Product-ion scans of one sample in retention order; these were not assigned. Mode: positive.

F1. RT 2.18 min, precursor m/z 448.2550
96.993 = 13
99.066 = 19
109.094 = 12
113.049 = 11
115.025 = 17
123.068 = 20
157.157 = 15
169.049 = 28
318.139 = 39
371.208 = 14
413.148 = 33
430.339 = 27
431.174 = 100
448.254 = 39

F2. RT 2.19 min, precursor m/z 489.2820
299.260 = 12
359.093 = 15
369.185 = 14
383.783 = 13
401.227 = 12
428.353 = 9
429.306 = 23
443.370 = 9
445.464 = 11
453.379 = 14
454.312 = 20
471.268 = 95
472.307 = 91
480.852 = 100

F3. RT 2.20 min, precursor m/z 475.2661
113.112 = 8
123.131 = 8
157.138 = 6
169.133 = 5
329.340 = 5
346.330 = 16
355.016 = 19
377.939 = 5
399.223 = 12
413.221 = 4
425.353 = 5
441.184 = 25
458.501 = 18
459.269 = 100

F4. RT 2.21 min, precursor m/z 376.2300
97.035 = 10
99.136 = 33
111.124 = 8
113.151 = 7
123.132 = 10
157.044 = 50
169.163 = 9
299.291 = 8
301.067 = 6
313.241 = 6
330.989 = 49
341.214 = 42
358.395 = 30
359.191 = 100

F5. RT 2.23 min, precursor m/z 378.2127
97.132 = 33
111.145 = 27
113.092 = 53
115.120 = 46
123.095 = 29
137.141 = 20
141.135 = 32
157.021 = 53
248.225 = 30
332.061 = 19
333.141 = 31
343.255 = 16
360.383 = 100
361.229 = 90

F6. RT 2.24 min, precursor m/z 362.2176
99.102 = 18
111.121 = 6
113.073 = 20
115.090 = 9
123.040 = 8
141.066 = 5
157.141 = 14
181.138 = 9
232.231 = 6
317.293 = 9
327.254 = 15
344.224 = 23
345.223 = 100
362.213 = 74

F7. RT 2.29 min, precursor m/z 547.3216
123.132 = 5
362.242 = 5
389.197 = 4
417.339 = 18
449.088 = 6
459.363 = 8
487.272 = 10
489.287 = 10
503.386 = 4
511.218 = 9
512.337 = 14
529.237 = 100
530.238 = 82
539.161 = 6

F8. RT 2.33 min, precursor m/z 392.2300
97.049 = 17
99.034 = 21
100.963 = 11
113.117 = 24
115.003 = 12
123.127 = 10
157.056 = 25
329.243 = 10
337.040 = 9
357.226 = 30
360.085 = 13
373.326 = 13
374.297 = 62
375.180 = 100

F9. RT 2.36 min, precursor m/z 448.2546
97.034 = 12
99.019 = 12
109.056 = 10
113.033 = 13
115.090 = 14
123.014 = 14
157.045 = 14
169.022 = 20
318.246 = 27
371.181 = 14
412.440 = 10
413.288 = 24
430.358 = 36
431.200 = 100

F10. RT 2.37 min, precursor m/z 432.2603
99.049 = 2
113.114 = 2
157.087 = 2
302.244 = 3
381.212 = 2
387.238 = 2
397.139 = 7
415.262 = 100

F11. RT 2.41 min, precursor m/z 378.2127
97.068 = 67
99.024 = 53
101.042 = 44
113.008 = 53
115.156 = 59
123.133 = 34
137.181 = 18
141.119 = 32
155.204 = 20
157.103 = 58
231.072 = 24
248.103 = 41
360.134 = 75
361.120 = 100

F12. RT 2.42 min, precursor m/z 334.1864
97.133 = 27
99.118 = 34
101.109 = 36
109.109 = 24
113.026 = 29
115.109 = 27
123.132 = 18
141.142 = 17
157.138 = 25
169.019 = 42
171.112 = 29
299.175 = 23
316.299 = 65
317.213 = 100

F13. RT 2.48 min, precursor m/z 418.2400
97.069 = 7
99.088 = 14
111.063 = 6
113.141 = 7
123.162 = 9
157.078 = 10
169.178 = 5
341.189 = 14
351.218 = 18
358.270 = 5
373.364 = 7
383.352 = 25
400.372 = 33
401.263 = 100

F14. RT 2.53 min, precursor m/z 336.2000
97.064 = 47
101.060 = 42
115.075 = 46
117.987 = 35
123.080 = 69
131.071 = 46
137.097 = 32
138.091 = 42
141.053 = 32
164.844 = 31
212.951 = 35
253.986 = 44
304.146 = 51
318.212 = 100

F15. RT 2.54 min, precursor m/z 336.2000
111.153 = 10
113.014 = 12
115.098 = 12
123.107 = 25
222.237 = 15
248.122 = 17
254.056 = 19
276.220 = 22
278.265 = 18
290.118 = 10
301.172 = 10
304.247 = 10
318.202 = 100
319.164 = 47

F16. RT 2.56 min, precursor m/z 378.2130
95.061 = 23
99.108 = 71
111.075 = 41
113.152 = 47
115.088 = 74
123.076 = 39
139.106 = 25
141.174 = 42
157.099 = 45
248.215 = 54
318.164 = 33
343.273 = 22
360.350 = 87
361.220 = 100

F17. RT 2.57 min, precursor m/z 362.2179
97.114 = 7
99.117 = 13
113.063 = 17
123.133 = 9
139.147 = 6
157.179 = 14
275.167 = 7
281.046 = 15
302.049 = 6
303.102 = 5
327.250 = 7
344.314 = 24
345.202 = 88
362.223 = 100

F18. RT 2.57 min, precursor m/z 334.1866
97.089 = 34
99.121 = 35
101.133 = 37
113.064 = 24
131.131 = 18
155.121 = 24
157.096 = 16
167.066 = 29
169.157 = 24
171.065 = 27
176.095 = 32
274.245 = 20
306.382 = 17
317.222 = 100

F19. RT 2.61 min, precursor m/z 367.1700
123.006 = 19
137.026 = 17
193.155 = 8
237.094 = 50
251.116 = 8
253.131 = 11
267.230 = 8
279.139 = 12
285.030 = 10
293.078 = 17
307.128 = 23
309.211 = 10
349.213 = 29
367.170 = 100

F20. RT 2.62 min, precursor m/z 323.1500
123.042 = 6
137.058 = 2
193.084 = 5
209.079 = 14
223.094 = 3
235.094 = 1
235.131 = 2
262.898 = 6
263.126 = 10
265.105 = 1
280.909 = 3
305.137 = 1
305.174 = 1
323.147 = 100

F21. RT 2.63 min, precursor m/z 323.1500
123.030 = 9
137.013 = 6
175.180 = 5
193.052 = 12
209.074 = 20
223.071 = 10
235.116 = 9
249.123 = 5
251.152 = 3
263.097 = 30
265.091 = 6
277.174 = 4
305.152 = 22
323.146 = 100

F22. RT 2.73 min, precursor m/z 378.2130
99.134 = 54
111.086 = 29
113.109 = 39
115.138 = 37
123.071 = 38
157.164 = 29
248.232 = 33
297.004 = 16
311.386 = 16
317.285 = 12
318.324 = 25
321.136 = 16
360.338 = 79
361.312 = 100

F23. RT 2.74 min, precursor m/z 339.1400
123.042 = 6
137.058 = 3
175.034 = 16
193.084 = 3
209.079 = 12
225.074 = 3
251.088 = 3
251.126 = 5
257.076 = 2
267.120 = 3
279.121 = 11
295.130 = 5
322.117 = 11
339.144 = 100

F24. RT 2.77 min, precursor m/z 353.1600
123.072 = 21
181.203 = 26
209.198 = 37
223.196 = 47
237.103 = 22
239.104 = 33
253.196 = 18
265.153 = 100
271.068 = 35
279.091 = 21
293.162 = 61
295.233 = 32
307.226 = 16
335.229 = 92

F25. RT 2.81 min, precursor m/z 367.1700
123.042 = 19
137.058 = 7
181.084 = 4
193.084 = 7
203.030 = 4
207.099 = 3
209.079 = 3
237.110 = 14
253.105 = 5
265.142 = 5
279.157 = 5
293.137 = 3
307.152 = 7
367.174 = 100

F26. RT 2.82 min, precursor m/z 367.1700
123.007 = 46
137.026 = 36
207.171 = 19
209.116 = 23
237.119 = 100
253.110 = 29
265.084 = 30
267.217 = 26
279.150 = 35
285.031 = 30
293.194 = 37
307.134 = 79
309.170 = 29
349.233 = 90

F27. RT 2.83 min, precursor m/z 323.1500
123.048 = 23
137.056 = 10
175.221 = 10
193.091 = 28
209.078 = 42
223.107 = 24
235.147 = 25
249.194 = 11
261.183 = 10
263.069 = 72
265.134 = 24
277.164 = 18
287.149 = 10
305.144 = 100

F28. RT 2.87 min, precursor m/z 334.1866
97.096 = 16
99.082 = 12
101.109 = 20
109.078 = 16
111.115 = 13
113.141 = 19
115.080 = 27
169.125 = 18
171.213 = 14
204.152 = 12
275.196 = 12
299.232 = 17
316.216 = 52
317.134 = 100

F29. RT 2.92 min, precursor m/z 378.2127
85.013 = 18
97.118 = 34
99.096 = 66
101.114 = 30
111.099 = 29
113.010 = 43
123.080 = 35
141.175 = 46
155.096 = 18
157.150 = 31
248.152 = 63
343.159 = 25
360.274 = 100
361.254 = 75

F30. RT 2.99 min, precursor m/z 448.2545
99.112 = 16
109.091 = 11
113.131 = 10
115.129 = 12
123.142 = 14
141.106 = 10
157.156 = 14
169.085 = 27
187.142 = 9
318.221 = 40
371.270 = 13
413.154 = 35
430.461 = 38
431.229 = 100

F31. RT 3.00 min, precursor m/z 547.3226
417.142 = 18
427.231 = 10
447.249 = 6
449.175 = 10
459.274 = 11
470.368 = 6
471.272 = 6
487.359 = 17
489.245 = 14
511.274 = 8
512.272 = 18
529.214 = 100
530.324 = 99
538.221 = 7

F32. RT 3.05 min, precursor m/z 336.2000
97.064 = 62
99.044 = 41
101.060 = 39
123.080 = 67
131.071 = 37
138.092 = 36
141.091 = 29
170.928 = 32
175.987 = 30
218.156 = 46
277.143 = 73
318.171 = 45
318.206 = 100
318.242 = 61

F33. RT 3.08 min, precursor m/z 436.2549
97.126 = 30
99.120 = 40
113.122 = 34
115.064 = 25
123.120 = 34
141.011 = 20
157.168 = 48
306.256 = 15
376.352 = 29
377.201 = 15
401.325 = 37
417.333 = 26
418.293 = 98
419.169 = 100

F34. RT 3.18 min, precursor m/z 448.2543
97.084 = 13
99.065 = 16
109.061 = 9
111.153 = 9
113.127 = 12
115.099 = 14
123.068 = 12
157.111 = 12
169.149 = 19
318.215 = 23
371.324 = 13
413.254 = 24
430.345 = 27
431.230 = 100

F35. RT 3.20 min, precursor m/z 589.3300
311.102 = 7
399.254 = 8
401.273 = 9
459.335 = 23
491.146 = 10
501.321 = 13
529.393 = 12
531.222 = 14
545.277 = 9
553.418 = 7
554.357 = 16
571.313 = 51
572.342 = 33
589.324 = 100

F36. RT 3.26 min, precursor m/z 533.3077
255.140 = 13
403.323 = 24
413.290 = 12
419.259 = 18
435.033 = 13
445.215 = 22
456.295 = 11
473.200 = 37
475.075 = 31
497.245 = 17
498.276 = 29
515.216 = 100
516.282 = 61
524.749 = 63

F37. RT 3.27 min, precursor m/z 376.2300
97.130 = 11
99.027 = 32
111.034 = 7
113.107 = 10
115.027 = 5
123.071 = 7
141.089 = 5
157.046 = 46
169.061 = 8
299.232 = 9
313.331 = 5
341.128 = 44
358.330 = 29
359.171 = 100

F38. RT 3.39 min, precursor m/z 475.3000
111.063 = 4
113.023 = 8
123.044 = 7
157.165 = 5
169.178 = 4
181.093 = 4
346.186 = 8
399.277 = 10
413.174 = 4
416.268 = 5
441.265 = 15
457.441 = 7
458.419 = 16
459.259 = 100

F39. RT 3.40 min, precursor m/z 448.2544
97.085 = 16
99.034 = 15
109.050 = 11
113.044 = 9
115.114 = 17
123.080 = 9
157.012 = 13
169.154 = 26
318.222 = 32
403.157 = 11
413.239 = 23
429.697 = 11
430.446 = 32
431.217 = 100

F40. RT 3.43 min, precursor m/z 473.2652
269.150 = 8
343.243 = 10
375.075 = 9
385.239 = 7
413.374 = 11
415.206 = 8
427.352 = 10
428.322 = 7
429.179 = 7
438.304 = 11
454.457 = 8
455.264 = 62
456.234 = 47
473.268 = 100

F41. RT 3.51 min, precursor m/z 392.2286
97.037 = 19
99.057 = 27
111.047 = 13
113.020 = 26
115.004 = 17
123.076 = 13
157.071 = 31
167.130 = 9
262.224 = 10
329.259 = 14
332.110 = 13
357.249 = 41
374.378 = 68
375.205 = 100

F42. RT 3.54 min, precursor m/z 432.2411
97.104 = 3
99.035 = 5
113.022 = 5
123.045 = 3
153.096 = 3
157.076 = 3
171.179 = 3
320.937 = 3
355.339 = 3
381.271 = 2
387.142 = 6
397.096 = 13
414.359 = 16
415.192 = 100

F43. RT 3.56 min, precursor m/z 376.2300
99.020 = 31
109.054 = 5
113.124 = 11
115.153 = 4
123.136 = 5
141.103 = 5
157.049 = 45
169.066 = 7
246.214 = 5
299.181 = 5
313.240 = 5
341.195 = 33
358.174 = 23
359.152 = 100

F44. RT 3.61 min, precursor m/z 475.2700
284.922 = 15
345.157 = 30
376.933 = 23
387.179 = 22
415.164 = 90
416.219 = 55
417.163 = 23
419.343 = 16
429.164 = 32
439.203 = 16
440.236 = 14
456.265 = 14
457.215 = 100
458.188 = 70

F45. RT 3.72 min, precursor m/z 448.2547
97.123 = 13
99.039 = 22
113.067 = 11
115.083 = 20
123.081 = 13
140.991 = 13
157.048 = 14
169.153 = 28
187.118 = 10
318.191 = 39
371.235 = 16
413.187 = 31
430.439 = 32
431.235 = 100

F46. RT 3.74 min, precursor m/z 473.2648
137.169 = 28
201.256 = 22
267.105 = 47
269.089 = 47
343.320 = 20
353.187 = 27
369.252 = 59
385.252 = 48
413.239 = 37
415.229 = 95
427.327 = 53
438.240 = 24
455.352 = 64
456.318 = 100

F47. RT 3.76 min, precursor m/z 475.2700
285.226 = 10
345.202 = 13
377.294 = 8
412.304 = 11
415.243 = 50
416.287 = 59
417.137 = 10
419.179 = 12
429.329 = 10
431.221 = 8
439.235 = 19
440.334 = 16
457.287 = 100
458.285 = 45

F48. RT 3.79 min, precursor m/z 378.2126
97.031 = 54
99.019 = 72
111.103 = 33
113.122 = 50
115.121 = 44
123.068 = 36
141.123 = 42
155.134 = 17
157.117 = 44
248.141 = 49
318.217 = 16
343.249 = 34
360.238 = 86
361.223 = 100

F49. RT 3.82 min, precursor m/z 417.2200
91.127 = 4
119.077 = 100
120.060 = 68
121.069 = 16
126.996 = 7
133.125 = 5
249.143 = 4
278.110 = 4
279.094 = 5
295.165 = 4
296.110 = 14
297.135 = 23
399.223 = 14
400.207 = 11

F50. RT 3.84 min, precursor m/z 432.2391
99.102 = 2
113.103 = 5
137.169 = 2
157.090 = 3
171.114 = 2
227.172 = 2
302.190 = 2
355.338 = 6
369.270 = 2
387.300 = 3
397.238 = 11
414.430 = 10
415.201 = 100

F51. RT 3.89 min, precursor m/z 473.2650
201.155 = 38
221.214 = 35
225.084 = 36
255.169 = 27
267.179 = 28
283.087 = 30
343.151 = 54
347.058 = 31
369.126 = 31
396.411 = 33
413.365 = 48
415.395 = 32
455.320 = 46
456.300 = 100

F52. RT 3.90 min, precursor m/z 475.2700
119.133 = 11
343.155 = 12
345.259 = 17
361.157 = 11
401.334 = 9
415.247 = 100
416.294 = 98
417.285 = 19
419.419 = 18
429.230 = 11
439.291 = 13
440.252 = 23
457.382 = 94
458.301 = 54

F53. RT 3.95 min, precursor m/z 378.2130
99.076 = 69
113.087 = 34
123.063 = 33
141.064 = 30
157.124 = 78
171.076 = 18
181.109 = 18
195.245 = 17
231.203 = 18
248.148 = 46
320.172 = 16
343.208 = 38
360.289 = 99
361.259 = 100

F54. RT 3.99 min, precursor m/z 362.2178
97.079 = 21
99.012 = 24
101.070 = 9
113.087 = 22
123.128 = 11
141.136 = 8
157.149 = 16
215.115 = 10
317.275 = 9
327.269 = 14
343.426 = 10
344.683 = 61
345.295 = 100
362.222 = 58

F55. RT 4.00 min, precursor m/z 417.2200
119.086 = 100
120.089 = 68
121.092 = 15

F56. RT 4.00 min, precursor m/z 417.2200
91.124 = 3
119.068 = 100
120.059 = 70
121.078 = 19
127.082 = 7
132.989 = 5
278.089 = 4
279.102 = 6
281.191 = 3
295.080 = 4
296.092 = 15
297.100 = 22
399.244 = 8
400.281 = 3

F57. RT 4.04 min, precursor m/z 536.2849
122.048 = 100
281.121 = 3
406.380 = 2
415.223 = 12
476.341 = 2
501.335 = 3
503.213 = 4
518.489 = 11
519.254 = 16

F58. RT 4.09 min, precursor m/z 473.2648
245.210 = 20
267.187 = 28
271.045 = 43
307.044 = 34
308.092 = 28
352.351 = 38
366.137 = 35
372.097 = 33
399.386 = 51
413.322 = 31
415.242 = 100
438.201 = 38
454.301 = 30
456.453 = 36

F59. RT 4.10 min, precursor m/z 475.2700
278.933 = 3
295.241 = 4
328.353 = 4
387.233 = 11
398.228 = 7
415.277 = 67
416.249 = 100
417.205 = 12
419.232 = 4
439.228 = 5
440.312 = 4
456.689 = 4
457.323 = 18
458.277 = 13

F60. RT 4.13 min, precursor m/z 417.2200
91.057 = 4
119.051 = 100
120.080 = 68
121.071 = 18
127.016 = 6
128.043 = 5
133.113 = 5
134.015 = 4
278.062 = 4
279.197 = 6
295.079 = 5
296.131 = 15
297.099 = 21
399.232 = 3

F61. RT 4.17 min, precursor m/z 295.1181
97.052 = 17
109.117 = 3
123.109 = 2
126.995 = 13
133.041 = 76
145.016 = 11
151.091 = 20
228.966 = 5
235.090 = 3
247.087 = 2
249.076 = 2
259.084 = 5
277.081 = 100

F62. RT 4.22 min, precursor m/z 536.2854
122.038 = 100
415.329 = 12
501.350 = 2
502.934 = 4
518.531 = 5
519.249 = 8

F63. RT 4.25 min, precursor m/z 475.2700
153.004 = 4
261.204 = 3
295.206 = 5
296.069 = 7
387.244 = 7
398.287 = 9
415.314 = 65
416.285 = 100
417.322 = 6
429.391 = 5
431.117 = 4
440.307 = 6
457.249 = 22
458.210 = 23

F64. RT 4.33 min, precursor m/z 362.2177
97.104 = 17
99.111 = 23
101.066 = 14
111.124 = 8
113.122 = 19
115.139 = 12
123.032 = 7
157.120 = 19
215.174 = 8
232.095 = 8
327.225 = 8
344.369 = 20
345.206 = 100
362.221 = 61

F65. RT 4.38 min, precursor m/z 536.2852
121.995 = 77
123.097 = 15
280.108 = 8
281.075 = 18
406.309 = 14
415.183 = 19
476.296 = 20
490.959 = 9
500.353 = 10
501.281 = 22
503.237 = 23
518.555 = 56
519.262 = 100
528.106 = 10

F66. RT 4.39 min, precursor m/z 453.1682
209.185 = 17
223.147 = 11
267.174 = 11
279.163 = 11
323.186 = 33
365.237 = 20
379.209 = 14
393.247 = 37
395.293 = 20
407.417 = 15
417.408 = 16
434.405 = 12
435.324 = 100
436.305 = 13

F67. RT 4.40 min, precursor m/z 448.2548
97.079 = 16
99.039 = 21
113.073 = 19
115.091 = 22
123.125 = 15
141.062 = 18
157.075 = 17
169.150 = 25
318.191 = 40
391.168 = 16
392.063 = 50
413.207 = 31
430.405 = 45
431.210 = 100

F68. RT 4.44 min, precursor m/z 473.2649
123.064 = 16
255.184 = 16
269.182 = 24
282.876 = 18
327.211 = 14
341.261 = 15
385.252 = 27
413.257 = 24
415.297 = 40
428.431 = 15
437.388 = 22
454.691 = 27
455.482 = 100
456.297 = 95

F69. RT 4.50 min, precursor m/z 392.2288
97.060 = 23
99.051 = 26
113.039 = 32
115.134 = 12
127.042 = 12
157.084 = 27
262.244 = 13
329.283 = 10
332.126 = 15
356.290 = 17
357.177 = 35
373.121 = 14
374.289 = 84
375.178 = 100

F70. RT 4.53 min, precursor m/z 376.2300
97.057 = 12
99.072 = 30
111.051 = 6
113.055 = 11
123.151 = 5
125.123 = 5
141.030 = 5
157.063 = 52
169.126 = 9
299.087 = 9
316.131 = 6
341.046 = 37
358.394 = 27
359.172 = 100

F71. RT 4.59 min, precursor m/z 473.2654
255.146 = 9
283.164 = 8
343.223 = 14
385.211 = 13
399.263 = 9
413.258 = 11
415.262 = 10
427.313 = 7
437.197 = 12
438.258 = 14
454.273 = 10
455.292 = 85
456.230 = 41
473.268 = 100

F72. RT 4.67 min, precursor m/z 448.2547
97.061 = 14
99.083 = 13
111.071 = 11
113.025 = 11
115.038 = 18
123.158 = 15
141.105 = 13
157.097 = 20
169.106 = 29
187.074 = 11
318.170 = 32
413.191 = 31
430.362 = 34
431.224 = 100

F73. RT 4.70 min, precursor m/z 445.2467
270.954 = 9
313.186 = 16
315.158 = 11
341.173 = 9
371.239 = 15
385.280 = 22
387.294 = 12
399.183 = 14
409.193 = 14
410.267 = 12
427.207 = 100
428.272 = 66
429.065 = 63
436.794 = 24

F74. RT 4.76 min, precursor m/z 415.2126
119.072 = 100
127.027 = 6
133.011 = 5
247.104 = 3
255.081 = 2
277.117 = 6
279.132 = 3
295.143 = 28
369.296 = 3
379.309 = 2
396.251 = 3
397.268 = 19
398.218 = 6

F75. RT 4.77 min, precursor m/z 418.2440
97.056 = 5
123.053 = 11
275.259 = 7
342.228 = 5
347.236 = 6
359.311 = 17
361.231 = 14
363.187 = 10
373.245 = 11
383.320 = 11
384.298 = 10
391.326 = 8
401.327 = 100
402.305 = 38

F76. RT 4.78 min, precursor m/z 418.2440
97.095 = 6
99.127 = 12
111.055 = 5
113.089 = 8
123.047 = 6
157.122 = 11
288.185 = 5
341.202 = 12
355.194 = 5
358.171 = 8
373.115 = 7
383.114 = 26
400.217 = 24
401.211 = 100

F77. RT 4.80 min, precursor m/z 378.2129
96.998 = 51
99.084 = 67
101.135 = 38
111.088 = 41
113.136 = 59
115.043 = 82
123.134 = 48
141.091 = 31
157.089 = 47
248.118 = 55
318.291 = 28
343.156 = 32
360.267 = 100
361.215 = 75

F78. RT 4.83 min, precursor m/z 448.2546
97.084 = 15
99.027 = 14
113.081 = 16
115.072 = 17
123.054 = 14
141.084 = 13
157.119 = 18
169.023 = 29
318.286 = 34
371.240 = 15
403.278 = 12
413.174 = 33
430.382 = 42
431.206 = 100

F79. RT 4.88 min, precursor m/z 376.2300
99.032 = 32
111.079 = 6
113.137 = 9
115.120 = 8
123.016 = 6
157.049 = 54
169.150 = 12
299.131 = 7
313.184 = 6
319.222 = 6
320.217 = 13
341.064 = 41
358.358 = 25
359.190 = 100

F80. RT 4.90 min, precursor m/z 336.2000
93.953 = 32
97.065 = 56
101.059 = 62
105.893 = 35
123.081 = 61
131.069 = 45
164.108 = 47
171.011 = 29
222.149 = 77
282.192 = 31
318.208 = 100

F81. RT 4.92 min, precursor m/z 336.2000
111.115 = 6
115.128 = 8
131.117 = 11
164.133 = 11
218.216 = 6
220.263 = 5
222.222 = 11
276.277 = 16
278.222 = 12
290.182 = 7
300.232 = 8
301.238 = 11
318.229 = 100
319.203 = 48

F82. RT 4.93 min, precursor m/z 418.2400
99.014 = 15
101.063 = 5
113.112 = 8
123.165 = 8
141.051 = 4
153.153 = 4
157.179 = 7
341.190 = 14
358.198 = 8
373.346 = 5
382.316 = 4
383.246 = 23
400.332 = 25
401.260 = 100

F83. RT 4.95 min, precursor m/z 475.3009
113.065 = 10
123.030 = 8
157.162 = 9
169.068 = 4
346.234 = 12
399.249 = 7
401.226 = 5
416.219 = 5
420.370 = 4
425.230 = 5
441.126 = 23
457.373 = 11
458.260 = 19
459.222 = 100

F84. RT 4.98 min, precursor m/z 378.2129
97.125 = 73
99.046 = 89
101.061 = 38
111.109 = 35
113.154 = 44
115.138 = 95
123.060 = 50
141.102 = 59
155.172 = 30
157.133 = 62
318.301 = 28
343.221 = 30
360.321 = 100
361.239 = 96

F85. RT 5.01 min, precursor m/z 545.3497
357.242 = 12
413.318 = 10
415.219 = 19
447.191 = 11
457.316 = 13
469.456 = 12
485.062 = 25
487.361 = 20
499.348 = 15
501.060 = 17
509.448 = 19
510.372 = 33
527.292 = 100
528.294 = 62

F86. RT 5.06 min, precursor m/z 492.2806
113.000 = 12
123.027 = 20
157.009 = 15
248.240 = 10
362.206 = 50
399.785 = 18
432.165 = 22
456.127 = 10
457.192 = 28
473.436 = 15
474.374 = 67
475.247 = 66
483.468 = 12
492.284 = 100

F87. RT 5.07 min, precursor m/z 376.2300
97.090 = 9
99.046 = 37
111.064 = 8
113.061 = 10
115.053 = 6
123.095 = 9
157.065 = 51
169.062 = 11
299.177 = 7
319.169 = 9
320.101 = 42
341.194 = 35
358.378 = 32
359.177 = 100

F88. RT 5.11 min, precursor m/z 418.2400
97.050 = 6
99.063 = 11
113.046 = 6
115.118 = 5
157.150 = 15
341.109 = 7
343.120 = 6
355.208 = 8
358.344 = 6
373.312 = 5
382.398 = 5
383.261 = 23
400.325 = 26
401.206 = 100

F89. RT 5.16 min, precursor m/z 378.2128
97.090 = 17
99.074 = 36
111.074 = 19
113.096 = 26
115.150 = 38
123.052 = 21
141.109 = 23
155.065 = 16
157.079 = 28
248.128 = 28
343.290 = 18
360.307 = 52
361.213 = 34
378.218 = 100

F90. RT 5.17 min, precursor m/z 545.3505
195.109 = 10
301.123 = 13
355.154 = 13
415.223 = 24
446.994 = 12
457.175 = 22
485.336 = 22
487.217 = 28
489.124 = 11
499.337 = 12
509.300 = 17
510.293 = 29
527.264 = 100
528.334 = 84

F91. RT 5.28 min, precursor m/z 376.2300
97.116 = 11
99.055 = 28
111.110 = 6
113.066 = 9
123.135 = 6
141.069 = 6
157.054 = 39
299.143 = 5
318.369 = 6
319.106 = 21
320.115 = 100
341.154 = 28
358.363 = 23
359.141 = 83

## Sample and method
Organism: Homo sapiens
Instrument: LTQ Velos ETD
Clinical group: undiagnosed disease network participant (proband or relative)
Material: blood plasma
Method: LC-MS/MS lipidomics, positive mode
Dataset: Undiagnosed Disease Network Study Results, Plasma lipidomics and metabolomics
